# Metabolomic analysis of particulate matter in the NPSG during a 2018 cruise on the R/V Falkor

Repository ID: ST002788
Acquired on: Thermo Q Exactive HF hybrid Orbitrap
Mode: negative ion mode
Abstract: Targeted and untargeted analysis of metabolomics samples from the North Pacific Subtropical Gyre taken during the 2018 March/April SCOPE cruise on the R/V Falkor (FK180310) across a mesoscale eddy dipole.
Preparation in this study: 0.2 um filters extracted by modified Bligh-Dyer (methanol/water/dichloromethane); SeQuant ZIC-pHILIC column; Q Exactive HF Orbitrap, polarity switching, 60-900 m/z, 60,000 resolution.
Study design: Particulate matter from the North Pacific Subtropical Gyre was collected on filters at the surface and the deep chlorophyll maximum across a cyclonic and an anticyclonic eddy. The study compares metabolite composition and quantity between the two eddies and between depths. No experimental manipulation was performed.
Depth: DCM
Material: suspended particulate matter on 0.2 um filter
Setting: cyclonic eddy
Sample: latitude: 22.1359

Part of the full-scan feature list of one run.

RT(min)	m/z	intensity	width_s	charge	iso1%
20.26	177.947	3.9e5	4	-	-
20.26	629.782	3.5e5	52	-	-
20.26	568.835	3.4e5	24	-	-
20.26	314.918	2.6e5	35	-	-
20.26	593.810	2.4e5	10	-	-
20.26	93.033	2.4e5	38	-	-
20.28	614.302	1.9e5	20	-	-
20.28	115.039	1.9e5	6	-	-
20.28	365.871	1.6e5	6	-	-
20.28	140.933	1.3e5	5	-	-
20.29	674.802	2.4e5	9	-	-
20.29	780.232	1.9e5	11	-	-
20.31	663.275	2.3e5	8	-	-
20.31	641.283	2.3e5	17	-	-
20.31	87.044	2.0e5	11	-	-
20.31	878.708	1.3e5	5	-	-
20.32	821.720	3.6e5	10	-	-
20.32	81.014	1.6e5	6	-	-
20.34	610.825	3.5e5	9	-	-
20.34	168.961	3.0e5	103	-	-
20.34	719.097	2.6e5	17	-	-
20.34	146.979	2.2e5	21	-	-
20.34	147.067	1.6e5	4	-	-
20.35	402.373	2.7e5	11	-	-
20.35	810.731	2.4e5	5	-	-
20.35	134.972	1.8e5	18	-	-
20.37	569.814	3.3e5	19	-	-
20.37	246.904	3.0e5	37	-	-
20.37	392.855	2.7e5	11	-	-
20.37	352.868	2.0e5	6	-	-
20.37	225.968	1.8e5	4	-	-
20.37	708.767	1.8e5	7	-	-
20.37	261.918	1.6e5	9	-	-
20.37	196.935	1.4e5	10	-	-
20.38	450.842	6.5e5	38	-	-
20.38	576.802	4.4e5	74	-	-
20.38	735.749	3.5e5	27	-	-
20.38	206.911	2.9e5	16	-	-
20.38	702.098	2.2e5	5	-	-
20.38	60.974	1.7e5	7	-	-
20.38	363.860	1.5e5	4	-	-
20.40	724.087	2.7e5	12	-	-
20.40	675.280	2.4e5	11	-	-
20.40	273.925	2.2e5	5	-	-
20.40	313.903	1.3e5	6	-	-
20.41	61.027	3.1e5	73	-	-
20.41	251.422	2.0e5	16	-	-
20.43	470.838	4.6e5	9	-	-
20.43	258.909	2.6e5	12	-	-
20.44	462.868	2.6e5	25	-	-
20.44	606.785	2.1e5	19	-	-
20.44	139.975	2.0e5	20	-	-
20.46	67.029	2.8e5	4	-	-
20.46	841.708	2.3e5	4	-	-
20.46	314.918	2.2e5	26	-	-
20.46	416.900	1.9e5	7	-	-
20.47	556.806	5.8e5	46	-	-
20.47	357.885	4.6e5	30	-	-
20.47	641.782	4.0e5	29	-	-
20.47	651.783	3.5e5	13	-	-
20.47	485.855	3.4e5	34	-	-
20.47	747.748	2.4e5	19	-	-
20.47	545.817	2.4e5	11	-	-
20.47	143.107	2.0e5	7	-	-
20.47	564.796	1.7e5	9	-	-
20.49	716.757	3.5e5	13	-	-
20.49	720.769	2.6e5	11	-	-
20.49	351.874	2.1e5	20	-	-
20.49	652.817	2.1e5	9	-	-
20.49	186.972	2.0e5	11	-	-
20.50	357.386	5.8e5	50	-	-
20.50	780.763	3.9e5	9	-	-
20.50	614.302	3.3e5	9	-	-
20.50	354.892	2.6e5	28	-	-
20.50	514.819	2.5e5	13	-	-
20.50	789.779	2.4e5	5	-	-
20.50	288.888	2.1e5	13	-	-
20.52	443.854	2.8e5	30	-	-
20.52	198.078	2.1e5	6	-	-
20.52	588.799	2.0e5	15	-	-
20.52	134.071	1.8e5	8	-	-
20.53	304.404	5.6e5	8	-	-
20.53	124.971	3.8e5	74	-	-
20.53	689.439	3.4e5	11	-	-
20.53	176.046	1.5e5	9	-	-
20.55	817.399	3.4e5	10	-	-
20.55	349.884	3.4e5	13	-	-
20.55	288.896	3.1e5	28	-	-
20.55	207.953	2.1e5	27	-	-
20.56	131.035	6.9e5	12	-	-
20.56	130.040	6.7e5	11	-	-
20.56	90.009	4.6e5	13	-	-
20.56	885.695	4.0e5	11	-	-
20.56	463.849	3.7e5	21	-	-
20.56	187.062	3.1e5	20	-	-
20.56	684.110	3.1e5	6	-	-
20.56	89.013	3.1e5	9	-	-
20.56	458.832	2.6e5	48	-	-
20.56	133.040	2.6e5	12	-	-
20.56	101.035	1.9e5	15	-	-
20.56	87.044	1.8e5	10	-	-
20.56	598.802	1.8e5	11	-	-
20.57	175.062	6.4e5	11	-	-
20.57	121.040	5.7e5	15	-	-
20.57	108.019	5.6e5	13	-	-
20.57	149.046	5.4e5	4	-	-
20.57	98.024	5.4e5	12	-	-
20.57	171.960	5.2e5	49	-	-
20.57	147.067	5.0e5	12	-	-
20.57	93.008	5.0e5	12	-	-
20.57	159.067	5.0e5	7	-	-
20.57	99.019	4.9e5	7	-	-
20.57	161.046	4.9e5	7	-	-
20.57	133.051	4.5e5	21	-	-
20.57	113.035	4.5e5	9	-	-
20.57	164.046	3.8e5	11	-	-
20.57	202.073	3.7e5	6	-	-
20.57	162.067	3.3e5	17	-	-
20.57	186.078	3.3e5	11	-	-
20.57	152.046	3.1e5	14	-	-
20.57	177.078	3.0e5	10	-	-
20.57	166.061	3.0e5	13	-	-
20.57	160.051	3.0e5	19	-	-
20.57	172.062	2.9e5	10	-	-
20.57	146.035	2.9e5	8	-	-
20.57	216.089	2.4e5	6	-	-
20.57	144.056	2.2e5	18	-	-
20.57	150.030	1.7e5	25	-	-
20.57	704.108	1.5e5	4	-	-
20.59	376.371	3.3e5	24	-	-
20.59	739.428	2.2e5	9	-	-
20.59	860.715	1.9e5	8	-	-
20.60	409.855	5.2e5	23	-	-
20.60	549.818	3.7e5	24	-	-
20.60	349.390	2.7e5	21	-	-
20.62	277.925	5.1e5	82	-	-
20.62	496.337	4.8e5	4	-	-
20.62	337.390	4.8e5	7	-	-
20.62	860.382	3.5e5	9	-	-
20.62	114.935	3.1e5	22	-	-
20.62	237.932	2.9e5	9	-	-
20.62	694.808	2.9e5	14	-	-
20.62	342.883	2.7e5	8	-	-
20.62	568.304	2.3e5	19	-	-
20.62	810.731	2.3e5	16	-	-
20.62	754.752	2.1e5	7	-	-
20.62	283.264	2.0e5	6	-	-
20.62	208.954	1.9e5	4	-	-
20.62	352.867	1.6e5	9	-	-
20.63	118.040	6.9e5	19	-	-
20.63	523.820	5.1e5	36	-	-
20.63	652.817	4.1e5	22	-	-
20.63	137.035	3.3e5	34	-	-
20.63	75.008	2.9e5	40	-	-
20.65	694.765	4.0e5	4	-	-
20.65	821.720	3.5e5	38	-	-
20.66	727.251	4.5e5	18	-	-
20.66	463.351	4.4e5	24	-	-
20.66	676.111	3.6e5	24	-	-
20.66	708.766	3.0e5	7	-	-
20.66	93.033	2.2e5	23	-	-
20.68	185.971	2.3e5	33	-	-
20.68	182.955	2.3e5	4	-	-
20.68	206.911	2.1e5	15	-	-
20.69	738.113	3.2e5	10	-	-
20.69	246.898	2.4e5	9	-	-
20.71	515.851	2.5e5	6	-	-
20.71	841.707	2.1e5	11	-	-
20.71	129.055	2.0e5	15	-	-
20.72	82.040	6.0e5	4	-	-
20.72	125.035	5.5e5	3	-	-
20.72	111.055	4.6e5	19	-	-
20.72	111.019	4.6e5	15	-	-
20.72	69.008	4.2e5	27	-	-
20.72	138.066	3.8e5	16	-	-
20.72	173.046	3.6e5	12	-	-
20.72	135.944	2.9e5	13	-	-
20.72	185.976	2.6e5	81	-	-
20.74	167.960	5.1e5	53	-	-
20.74	123.970	5.0e5	29	-	-
20.74	588.799	2.4e5	11	-	-
20.75	61.017	4.0e5	26	-	-
20.75	376.907	2.9e5	27	-	-
20.75	443.853	2.6e5	8	-	-
20.75	757.747	2.3e5	21	-	-
20.77	780.737	5.6e5	18	-	-
20.77	496.837	4.0e5	34	-	-
20.77	885.694	3.3e5	6	-	-
20.77	283.265	2.1e5	7	-	-
20.77	91.021	1.9e5	7	-	-
20.78	61.017	6.3e5	9	-	-
20.78	682.124	3.8e5	16	-	-
20.78	667.285	3.1e5	22	-	-
20.78	747.750	2.7e5	7	-	-
20.78	689.450	2.6e5	10	-	-
20.78	564.796	2.6e5	8	-	-
20.80	708.270	5.8e5	40	-	-
20.80	60.947	3.5e5	20	-	-
20.80	60.957	3.2e5	67	-	-
20.80	507.334	3.0e5	17	-	-
20.80	250.940	2.3e5	12	-	-
20.81	724.775	6.2e5	22	-	-
20.81	727.783	4.0e5	10	-	-
20.81	569.314	3.2e5	27	2	79
20.81	661.787	2.3e5	12	-	-
20.81	229.826	1.6e5	10	-	-
20.83	190.943	6.3e5	102	-	-
20.83	697.442	4.1e5	17	-	-
20.83	90.009	2.7e5	4	-	-
20.83	811.764	2.2e5	8	-	-
20.83	803.242	2.1e5	8	-	-
20.83	138.066	2.0e5	6	-	-
20.83	67.029	1.9e5	14	-	-
20.83	187.955	1.7e5	5	-	-
20.84	663.276	2.0e5	11	-	-
20.86	177.946	3.7e5	42	-	-
20.86	343.897	3.7e5	31	-	-
20.86	342.883	2.2e5	12	-	-
20.86	93.008	1.8e5	6	-	-
20.86	239.930	1.5e5	4	-	-
20.87	704.107	5.2e5	11	-	-
20.87	549.319	4.7e5	24	-	-
20.87	514.820	2.9e5	15	-	-
20.87	750.762	2.8e5	21	-	-
20.87	782.409	2.2e5	7	-	-
20.87	363.895	1.7e5	7	-	-
20.87	644.798	1.6e5	8	-	-
20.88	134.972	2.1e5	13	-	-
20.90	754.753	6.0e5	11	-	-
20.90	653.794	4.1e5	24	-	-
20.90	186.972	2.3e5	26	-	-
20.90	376.907	2.2e5	4	-	-
20.90	486.856	2.2e5	11	-	-
20.90	515.851	2.0e5	5	-	-
20.90	241.922	1.8e5	7	-	-
20.91	270.929	6.7e5	92	-	-
20.91	825.395	3.2e5	11	-	-
20.91	376.882	2.8e5	21	-	-
20.91	814.235	2.2e5	8	-	-
20.91	112.985	2.2e5	7	-	-
20.93	878.211	5.9e5	9	-	-
20.93	702.793	3.4e5	13	-	-
20.93	750.263	2.9e5	23	-	-
20.93	833.737	2.2e5	8	-	-
20.93	101.034	2.0e5	10	-	-
20.93	186.078	1.9e5	8	-	-
20.94	699.774	5.9e5	36	-	-
20.94	822.754	4.5e5	15	-	-
20.94	708.768	3.5e5	14	-	-
20.94	795.405	3.4e5	11	-	-
20.94	648.454	3.3e5	12	-	-
20.94	354.893	2.7e5	16	-	-
20.96	789.739	6.9e5	43	-	-
20.96	774.750	3.8e5	17	-	-
20.96	805.739	3.6e5	18	-	-
20.96	720.768	3.4e5	48	-	-
20.97	760.090	4.6e5	31	-	-
20.97	885.696	4.5e5	11	-	-
20.97	313.918	3.5e5	75	-	-
20.97	568.304	3.2e5	15	-	-
20.97	61.987	2.8e5	41	-	-
20.97	390.871	2.7e5	7	-	-
20.97	841.711	2.5e5	11	-	-
20.99	667.286	4.4e5	18	-	-
20.99	146.979	3.9e5	43	-	-
20.99	860.382	3.4e5	17	-	-
20.99	288.896	2.6e5	7	-	-
20.99	91.021	1.9e5	8	-	-
21.00	878.709	4.5e5	35	-	-
21.00	337.390	3.8e5	12	-	-
21.00	60.947	3.3e5	6	-	-
21.00	860.718	2.6e5	8	-	-
21.02	757.748	5.0e5	13	-	-
21.02	402.372	4.4e5	11	-	-
21.02	387.879	3.1e5	11	-	-
21.02	569.814	3.0e5	16	-	-
21.02	761.752	3.0e5	30	-	-
21.02	845.392	2.3e5	10	-	-
21.03	768.084	5.0e5	13	-	-
21.03	75.008	2.2e5	6	-	-
21.03	207.953	2.1e5	9	-	-
21.05	682.123	3.5e5	4	-	-
21.05	227.948	2.0e5	11	-	-
21.05	99.005	1.9e5	6	-	-
21.05	157.123	1.6e5	6	-	-
21.06	747.790	6.3e5	11	-	-
21.06	602.306	6.3e5	13	-	-
21.06	108.019	5.4e5	9	-	-
21.06	97.040	5.0e5	9	-	-
21.06	125.035	4.5e5	4	-	-
21.06	825.396	3.1e5	7	-	-
21.06	164.046	2.7e5	5	-	-
21.06	337.889	2.5e5	15	-	-
21.06	121.040	2.5e5	12	-	-
21.06	682.768	2.4e5	10	-	-
21.06	99.019	2.3e5	17	-	-
21.06	187.955	2.3e5	12	-	-
21.06	144.056	2.2e5	10	-	-
21.08	655.790	6.2e5	14	-	-
21.08	782.076	6.1e5	8	-	-
21.08	739.429	4.9e5	21	-	-
21.08	895.368	4.4e5	6	-	-
21.08	593.809	4.0e5	22	-	-
21.08	516.832	3.7e5	11	-	-
21.08	588.799	3.3e5	17	-	-
21.08	261.918	2.7e5	8	-	-
21.08	162.067	2.3e5	7	-	-
21.09	335.398	4.0e5	5	-	-
21.09	399.884	3.9e5	36	-	-
21.09	293.920	3.0e5	14	-	-
21.09	402.942	1.7e5	9	-	-
21.10	179.986	2.1e5	7	-	-
21.12	702.097	5.4e5	7	-	-
21.12	761.253	4.4e5	56	-	-
21.12	246.942	4.2e5	45	-	-
21.12	602.804	4.0e5	36	-	-
21.12	243.919	2.2e5	13	-	-
21.12	255.233	2.1e5	14	-	-
21.12	253.927	2.1e5	16	-	-
21.13	381.880	6.7e5	19	-	-
21.13	769.771	6.5e5	24	-	-
21.13	661.452	6.4e5	30	-	-
21.13	676.112	5.5e5	19	-	-
21.13	817.398	5.5e5	26	-	-
21.13	697.108	5.2e5	15	3	67
21.13	717.447	5.2e5	4	-	-
21.13	692.782	3.5e5	75	-	-
21.13	811.763	3.3e5	6	-	-
21.13	814.236	3.1e5	12	-	-
21.13	629.775	2.4e5	8	-	-
21.13	416.900	2.3e5	22	-	-
21.13	127.995	1.4e5	5	-	-
21.15	61.115	6.8e5	13	-	-
21.15	705.799	4.7e5	27	-	-
21.15	610.825	4.7e5	11	-	-
21.15	694.807	4.1e5	23	-	-
21.15	689.452	4.0e5	11	-	-
21.15	720.268	3.9e5	22	-	-
21.15	462.868	3.8e5	49	-	-
21.15	473.861	3.7e5	23	-	-
21.15	270.943	3.7e5	56	-	-
21.15	515.851	3.1e5	17	-	-
21.15	410.868	3.1e5	11	-	-
21.15	87.008	2.6e5	33	-	-
21.16	431.868	5.4e5	5	-	-
21.16	507.335	3.1e5	23	-	-
21.18	808.060	6.3e5	9	-	-
21.18	145.978	6.2e5	46	-	-
21.18	124.982	4.8e5	46	-	-
21.18	101.988	4.8e5	41	-	-
21.19	780.734	5.0e5	6	-	-
21.19	549.818	4.3e5	8	-	-
21.19	833.746	3.9e5	19	-	-
21.19	822.754	3.8e5	21	-	-
21.19	800.772	3.7e5	38	-	-
21.19	369.386	3.4e5	25	-	-
21.19	823.412	2.8e5	8	-	-
21.19	114.935	2.6e5	32	-	-
21.19	687.281	2.5e5	12	-	-
21.19	384.877	1.9e5	6	-	-
21.19	80.964	1.8e5	12	-	-
21.21	674.800	6.7e5	50	-	-
21.21	825.061	5.7e5	35	-	-
21.21	527.831	5.3e5	10	-	-
21.21	738.113	4.3e5	21	-	-
21.21	710.118	3.1e5	18	-	-
21.21	227.340	3.0e5	8	-	-
21.21	354.936	2.9e5	26	-	-
21.21	789.779	2.8e5	14	-	-
21.21	814.735	2.6e5	9	-	-
21.21	564.798	2.1e5	6	-	-
21.21	114.019	2.1e5	4	-	-
21.21	591.317	1.7e5	4	-	-
21.22	508.850	5.8e5	19	-	-
21.22	496.337	3.9e5	27	-	-
21.22	102.989	3.7e5	33	-	-
21.22	523.860	3.5e5	21	-	-
21.22	376.907	2.7e5	31	-	-
21.22	135.944	2.3e5	8	-	-
21.22	81.014	1.8e5	13	-	-
21.24	124.001	6.7e5	57	-	-
21.24	794.730	6.2e5	15	-	-
21.24	71.982	5.5e5	7	-	-
21.24	315.402	5.2e5	56	-	-
21.24	838.392	4.1e5	30	-	-
21.24	724.421	3.1e5	10	-	-
21.24	858.720	2.3e5	9	-	-
21.24	697.780	2.3e5	7	-	-
21.24	288.965	2.1e5	26	-	-
21.24	101.034	1.6e5	11	-	-
21.25	724.775	6.6e5	4	-	-
21.25	830.051	6.3e5	23	-	-
21.25	139.993	5.9e5	35	-	-
21.25	780.233	3.9e5	41	-	-
21.25	730.785	3.6e5	19	-	-
21.25	800.231	2.8e5	16	-	-
21.25	61.017	2.3e5	6	-	-
21.25	100.039	1.8e5	8	-	-
21.25	113.035	1.7e5	9	-	-
21.27	767.750	6.1e5	18	-	-
